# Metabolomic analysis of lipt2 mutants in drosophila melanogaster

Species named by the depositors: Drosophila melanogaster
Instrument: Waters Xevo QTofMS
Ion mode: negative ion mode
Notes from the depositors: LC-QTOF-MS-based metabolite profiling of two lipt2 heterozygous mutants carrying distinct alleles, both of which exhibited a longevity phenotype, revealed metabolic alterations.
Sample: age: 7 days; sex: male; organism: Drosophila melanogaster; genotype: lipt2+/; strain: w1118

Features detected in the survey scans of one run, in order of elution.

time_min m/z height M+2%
14.86 201.864 8.6e0 -
14.87 115.921 1.4e1 -
14.88 110.976 1.0e1 -
14.88 82.949 6.1e0 -
14.89 342.234 6.1e0 -
14.89 60.016 6.1e0 -
14.93 593.295 1.2e1 -
14.94 126.934 1.2e1 -
14.95 277.213 1.0e1 -
14.96 345.282 9.6e0 -
15.00 61.988 6.7e0 -
15.01 465.326 1.0e1 -
15.02 197.004 1.5e1 -
15.03 900.506 1.1e1 -
15.03 135.893 1.0e1 -
15.03 116.931 6.1e0 -
15.06 269.246 9.1e0 -
15.06 262.901 8.2e0 -
15.13 75.006 7.1e0 -
15.15 60.020 4.1e0 -
15.16 143.025 7.1e0 -
15.17 91.002 1.3e1 -
15.17 220.091 7.8e0 -
15.19 103.042 8.3e0 -
15.19 87.012 5.1e0 -
15.19 135.043 4.7e0 -
15.20 535.381 9.3e0 -
15.20 115.038 5.7e0 -
15.21 113.991 7.1e0 -
15.23 125.041 9.5e0 -
15.23 131.069 4.1e0 -
15.24 759.554 7.6e0 -
15.24 231.863 6.1e0 -
15.24 301.246 5.1e0 -
15.26 197.008 1.4e1 -
15.26 121.033 7.1e0 -
15.26 168.994 6.1e0 -
15.26 642.426 2.0e0 -
15.27 125.045 1.2e1 -
15.27 697.534 7.1e0 -
15.27 253.221 7.1e0 -
15.29 91.005 1.3e1 -
15.29 87.045 5.1e0 -
15.30 84.995 5.1e0 -
15.30 120.031 4.1e0 -
15.30 577.301 2.0e0 -
15.31 129.975 9.1e0 -
15.31 370.958 4.1e0 -
15.33 197.004 1.4e1 -
15.33 647.337 6.1e0 -
15.33 403.278 6.1e0 -
15.33 561.401 4.1e0 -
15.33 143.993 3.0e0 -
15.34 128.004 1.6e1 -
15.34 712.493 1.2e1 -
15.34 302.979 4.1e0 -
15.34 135.045 4.1e0 -
15.34 97.007 4.0e0 -
15.34 127.921 3.0e0 -
15.35 227.201 1.4e1 -
15.35 316.949 1.1e1 -
15.35 194.990 8.1e0 -
15.35 121.025 6.1e0 -
15.35 128.041 6.0e0 -
15.35 627.451 5.9e0 -
15.36 91.002 1.5e1 -
15.37 209.004 1.3e1 -
15.37 461.343 7.1e0 -
15.37 84.990 3.9e0 -
15.38 764.529 1.5e1 -
15.40 168.985 6.1e0 -
15.41 843.508 1.4e1 -
15.41 68.995 4.1e0 -
15.41 73.029 3.0e0 -
15.41 892.505 3.0e0 -
15.43 701.488 7.1e0 -
15.44 121.027 5.1e0 -
15.45 142.929 3.0e0 -
15.45 154.084 3.0e0 -
15.48 781.471 1.3e1 -
15.48 115.033 1.0e1 -
15.48 82.946 2.0e0 -
15.49 157.085 4.1e0 -
15.49 120.037 2.0e0 -
15.50 143.029 7.8e0 -
15.51 307.230 7.2e0 -
15.52 209.008 8.1e0 -
15.52 856.566 5.1e0 -
15.54 922.583 1.0e1 -
15.54 280.237 1.0e1 -
15.55 908.557 1.0e1 -
15.55 387.122 8.1e0 -
15.56 209.004 9.1e0 -
15.57 68.998 3.0e0 -
15.58 197.003 1.2e1 -
15.58 339.237 7.1e0 -
15.58 962.544 5.6e0 -
15.58 236.080 5.1e0 -
15.58 61.990 3.0e0 -
15.59 132.938 1.1e1 -
15.59 148.060 7.1e0 -
15.59 82.946 7.1e0 -
15.59 96.968 6.1e0 -
15.61 98.941 1.2e1 -
15.61 121.032 5.9e0 -
15.61 84.939 3.0e0 -
15.61 115.915 3.0e0 -
15.62 105.020 8.1e0 -
15.62 129.006 4.1e0 -
15.63 256.234 1.4e1 -
15.63 395.388 1.2e1 -
15.63 872.582 7.1e0 -
15.63 341.101 4.1e0 -
15.63 131.068 3.2e0 -
15.63 305.016 2.0e0 -
15.64 60.019 4.1e0 -
15.65 683.511 1.4e1 -
15.65 113.987 8.7e0 -
15.65 115.040 5.1e0 -
15.68 307.017 9.1e0 -
15.68 143.020 6.8e0 -
15.68 864.494 4.1e0 -
15.69 99.008 1.3e1 -
15.69 84.990 6.1e0 -
15.71 711.499 1.1e1 -
15.71 143.104 8.0e0 -
15.73 157.087 4.1e0 -
15.75 685.543 1.0e1 -
15.75 301.242 7.1e0 -
15.75 116.035 4.1e0 -
15.76 180.974 7.1e0 -
15.77 896.563 1.2e1 -
15.77 858.580 3.0e0 -
15.78 179.055 1.0e1 -
15.78 60.015 7.0e0 -
15.78 68.997 6.1e0 -
15.78 144.039 3.0e0 -
15.80 738.503 7.5e0 -
15.80 118.994 3.0e0 -
15.82 91.004 1.1e1 -
15.82 234.985 9.1e0 -
15.83 129.978 6.6e0 -
15.84 128.008 1.4e1 -
15.84 197.005 9.1e0 -
15.84 980.801 6.1e0 -
15.84 75.010 3.0e0 -
15.85 307.224 1.4e1 -
15.85 262.986 1.4e1 -
15.85 800.590 1.3e1 -
15.85 209.008 1.2e1 -
15.86 309.020 8.1e0 -
15.86 330.277 3.0e0 -
15.87 403.262 9.4e0 -
15.87 115.044 8.1e0 -
15.87 782.511 3.0e0 -
15.87 340.236 2.0e0 -
15.89 194.986 1.0e1 -
15.89 68.992 5.8e0 -
15.89 412.962 4.1e0 -
15.90 128.280 2.0e0 -
15.91 479.347 1.2e1 -
15.94 209.004 1.4e1 -
15.94 451.346 1.0e1 -
15.94 142.574 2.4e0 -
15.96 105.023 5.6e0 -
15.96 171.144 5.1e0 -
15.96 101.026 3.0e0 -
15.97 129.054 5.4e0 -
15.97 148.068 4.1e0 -
15.97 87.007 3.0e0 -
15.98 282.251 5.8e0 -
15.99 210.006 2.0e0 -
16.00 115.041 7.1e0 -
16.00 600.527 6.1e0 -
16.00 624.544 4.1e0 -
16.01 878.527 1.1e1 -
16.01 143.104 8.1e0 -
16.01 305.022 8.1e0 -
16.01 98.942 7.1e0 -
16.01 111.030 5.1e0 -
16.01 156.105 2.0e0 -
16.03 182.990 1.1e1 -
16.03 161.038 2.0e0 -
16.04 845.617 1.2e1 -
16.04 187.092 4.1e0 -
16.04 87.041 4.1e0 -
16.04 723.508 3.9e0 -
16.05 727.563 1.2e1 -
16.05 260.970 3.0e0 -
16.05 128.380 2.0e0 -
16.06 307.015 1.1e1 -
16.07 115.073 7.1e0 -
16.07 795.526 3.0e0 -
16.07 534.938 3.0e0 -
16.08 209.001 1.5e1 -
16.08 129.056 5.1e0 -
16.10 82.947 7.1e0 -
16.10 125.042 7.1e0 -
16.10 84.990 7.0e0 -
16.11 212.975 6.1e0 -
